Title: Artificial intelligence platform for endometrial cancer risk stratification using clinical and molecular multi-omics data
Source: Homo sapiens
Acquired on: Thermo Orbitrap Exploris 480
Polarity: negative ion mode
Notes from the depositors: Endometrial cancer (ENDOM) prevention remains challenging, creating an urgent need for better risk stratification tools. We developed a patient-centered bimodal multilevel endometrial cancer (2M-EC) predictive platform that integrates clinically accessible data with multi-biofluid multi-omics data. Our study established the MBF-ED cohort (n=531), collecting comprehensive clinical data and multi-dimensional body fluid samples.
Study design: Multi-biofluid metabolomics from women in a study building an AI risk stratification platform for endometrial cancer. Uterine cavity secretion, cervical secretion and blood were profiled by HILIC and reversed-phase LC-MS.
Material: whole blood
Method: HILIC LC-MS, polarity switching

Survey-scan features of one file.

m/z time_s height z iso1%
559.473 88 1.0e7 - -
367.158 88 1.0e7 - -
529.426 88 9.7e6 1 47
494.393 88 9.4e6 - -
99.009 88 1.2e8 1 4
121.030 88 3.4e7 1 10
547.437 88 1.3e7 1 42
431.317 88 1.2e7 - -
466.362 88 9.7e6 - -
489.359 89 2.1e7 - -
417.301 89 9.5e6 - -
255.233 90 1.1e8 1 18
279.233 90 1.0e8 1 19
281.249 90 9.4e7 1 22
297.244 90 5.1e7 2 36
519.406 90 3.3e7 1 38
467.374 90 3.2e7 1 33
577.484 90 2.7e7 1 41
491.374 90 2.6e7 1 33
391.285 90 2.6e7 - -
287.231 90 2.1e7 2 43
295.228 90 1.9e7 2 33
421.333 90 1.9e7 1 29
592.466 90 1.7e7 - -
277.217 90 1.3e7 2 21
495.406 90 1.2e7 1 41
222.163 90 1.1e7 2 32
254.623 90 1.1e7 2 33
259.199 90 1.1e7 2 37
433.333 90 9.4e6 - -
315.254 90 9.0e6 1 20
521.421 90 2.8e7 1 37
283.264 90 2.7e7 - -
269.212 90 1.8e7 2 32
545.421 90 1.7e7 1 36
165.056 90 1.4e7 1 12
571.437 90 1.3e7 - -
268.205 90 1.1e7 2 44
288.239 90 9.5e6 2 55
258.191 90 9.1e6 2 46
223.170 90 9.0e6 2 28
296.236 91 4.8e7 2 41
465.359 91 3.2e7 - -
537.416 91 2.9e7 - -
493.390 91 2.6e7 - -
101.061 91 1.6e7 - -
389.270 91 1.3e7 1 30
575.468 92 5.3e7 1 40
549.453 92 1.7e7 - -
419.317 92 1.5e7 1 26
461.327 92 1.1e7 - -
437.327 92 1.0e7 - -
567.463 92 9.7e6 - -
515.374 92 9.6e6 - -
517.390 92 3.6e7 1 34
463.343 92 2.5e7 - -
89.024 92 1.4e7 - -
533.385 92 1.1e7 - -
329.233 92 9.0e6 - -
593.479 94 1.4e8 1 41
539.432 94 5.9e7 1 37
188.072 94 3.3e7 1 14
589.447 94 1.6e7 1 38
538.420 94 1.2e7 - -
242.176 94 4.7e7 1 13
131.071 94 2.3e7 - -
535.401 94 2.0e7 1 37
866.590 94 1.2e7 1 45
87.009 95 1.8e8 1 5
868.608 95 1.1e7 1 67
790.539 96 1.3e7 1 51
864.576 96 2.4e7 1 52
116.929 96 1.6e7 - -
87.009 99 4.6e8 - -
892.570 100 1.8e7 1 65
365.270 100 9.8e6 1 26
87.009 101 5.5e8 1 4
766.539 104 9.0e6 - -
868.569 106 2.4e7 1 52
87.009 108 5.1e8 1 4
840.575 108 1.5e7 1 49
87.011 114 1.1e7 - -
870.584 118 1.1e7 1 49
365.270 120 9.7e6 - -
242.176 122 3.9e7 - -
87.009 125 4.5e8 - -
117.056 127 1.2e7 - -
87.009 130 3.9e8 1 4
816.575 130 3.3e7 1 47
844.569 131 3.6e7 1 50
88.012 131 1.4e7 - -
117.056 134 5.5e7 1 5
742.539 137 2.2e7 1 43
792.531 137 2.6e7 1 47
293.055 139 8.9e6 1 12
493.390 139 1.1e7 1 35
593.478 140 6.3e7 1 40
445.332 140 4.2e7 1 32
575.468 140 1.6e7 1 37
447.349 140 1.2e7 - -
521.421 140 1.1e7 1 38
437.327 140 9.3e6 - -
591.463 141 2.9e7 1 39
519.406 141 1.9e7 1 39
92.928 141 1.6e7 - -
517.390 142 2.7e7 1 36
465.359 142 2.5e7 - -
573.452 142 2.3e7 1 39
94.925 143 1.1e7 - -
94.925 147 1.1e7 - -
595.494 153 3.8e7 1 40
539.432 153 1.9e7 - -
365.270 153 1.0e7 - -
868.562 154 8.9e6 1 53
844.563 157 2.4e7 1 43
794.569 157 1.3e7 1 48
840.531 158 5.8e7 1 52
790.539 158 3.7e7 1 53
491.374 159 1.6e7 1 32
766.539 160 5.2e7 - -
467.374 160 4.6e7 1 33
816.531 161 7.9e7 1 49
767.542 162 2.6e7 - -
768.553 163 2.4e7 1 43
820.561 164 2.4e7 1 43
87.009 164 1.3e7 - -
279.039 165 2.4e8 1 10
243.062 165 9.2e7 1 10
770.569 165 1.8e7 1 46
111.020 165 1.1e7 1 7
792.531 167 1.2e8 1 48
742.539 167 1.1e8 1 47
92.025 174 1.8e7 - -
281.054 175 4.0e7 1 10
135.031 176 7.3e8 1 5
463.343 176 2.4e7 1 33
92.928 176 2.2e7 - -
92.025 176 1.8e7 1 5
94.925 176 1.6e7 - -
535.400 176 1.3e7 - -
124.991 176 1.1e7 - -
483.369 176 1.0e7 1 31
136.028 176 1.0e7 1 7
228.028 176 9.1e6 - -
171.008 176 2.1e7 1 6
181.000 176 1.0e7 1 6
267.124 176 9.1e6 1 18
537.416 178 5.0e7 1 35
134.895 178 2.1e7 - -
204.066 178 1.6e7 - -
213.017 178 1.6e7 1 8
94.925 178 1.5e7 - -
481.353 178 9.0e6 - -
92.928 179 2.2e7 - -
489.358 181 2.1e7 1 31
192.067 181 1.1e7 - -
92.928 182 2.1e7 - -
117.056 185 9.2e6 - -
92.928 190 1.0e7 - -
157.037 193 2.0e7 1 4
89.024 208 2.5e7 - -
192.067 209 3.6e7 1 9
449.254 209 1.5e7 1 25
102.020 210 1.8e7 1 4
311.223 211 2.4e7 1 21
483.369 211 8.9e6 1 31
267.124 212 5.1e7 1 17
510.253 212 2.5e7 1 30
223.134 212 1.6e7 1 16
254.623 212 1.2e7 2 27
578.302 212 1.9e7 1 32
321.136 212 1.5e7 1 23
243.171 212 9.0e6 1 13
231.077 213 1.0e8 1 13
181.051 213 6.9e7 1 10
309.207 213 3.6e7 1 19
512.269 213 2.7e7 1 32
245.093 213 1.1e7 - -
481.352 213 9.8e6 1 33
152.002 214 7.2e8 1 3
103.040 214 1.5e8 1 4
178.051 214 9.6e7 1 10
166.018 214 6.8e7 1 5
558.334 214 6.3e7 1 30
158.082 214 3.7e7 1 9
300.039 214 3.4e7 1 8
176.039 214 3.4e7 1 9
509.344 214 3.0e7 - -
249.044 214 2.0e7 - -
446.291 214 1.1e7 1 37
106.981 214 1.0e7 - -
328.162 214 1.0e7 2 31
261.007 214 9.2e6 - -
134.061 214 9.0e6 - -
255.631 214 9.0e6 2 23
530.302 214 1.9e8 1 26
506.325 214 9.7e7 1 27
556.318 214 5.1e7 1 27
134.895 214 4.8e7 - -
136.892 214 1.6e7 - -
